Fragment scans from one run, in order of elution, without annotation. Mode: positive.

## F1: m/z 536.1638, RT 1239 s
{(73.0465 348), (147.0654 542), (149.0445 480), (281.0509 999), (282.0509 226), (299.0619 760), (300.0617 179), (326.9655 171), (503.1075 252), (519.1373 188)}

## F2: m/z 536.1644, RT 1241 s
{(73.0468 312), (147.0654 463), (149.0447 383), (281.0514 999), (282.0529 223), (299.0617 688), (300.0626 160), (503.1082 291), (519.1384 206), (536.1657 173)}

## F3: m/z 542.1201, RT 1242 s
{(283.0488 51), (542.1213 999)}

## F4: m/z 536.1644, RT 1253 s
{(73.0466 411), (147.0652 591), (149.0445 568), (281.0510 999), (282.0517 240), (299.0611 869), (300.0627 209), (326.9652 168), (503.1071 309), (519.1372 180)}

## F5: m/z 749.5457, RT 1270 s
{(95.0858 31), (607.5291 68), (709.3823 128), (710.3851 66), (749.5469 999)}

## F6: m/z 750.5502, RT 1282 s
{(97.1004 93), (607.5286 249), (709.3789 287), (710.3795 176), (748.5455 236), (750.5475 999)}

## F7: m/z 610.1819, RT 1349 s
{(73.0464 679), (147.0651 332), (221.0836 591), (266.9984 411), (281.0504 363), (285.0093 369), (299.0610 306), (355.0692 999), (356.0703 328), (610.1833 750)}

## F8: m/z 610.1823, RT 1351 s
{(73.0461 585), (147.0650 326), (221.0836 513), (266.9981 393), (281.0498 399), (285.0091 363), (299.0607 285), (355.0689 999), (356.0688 274), (610.1829 671)}

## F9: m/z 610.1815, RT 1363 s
{(73.0461 685), (147.0649 315), (221.0842 476), (239.0943 284), (266.9983 445), (281.0509 403), (285.0090 425), (355.0688 999), (356.0699 368), (610.1826 776)}

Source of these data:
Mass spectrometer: impact
Sample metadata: run type: blank
Title: Burkholderia trimethoprim LB
Keywords: Burkholderia, Trimethoprim
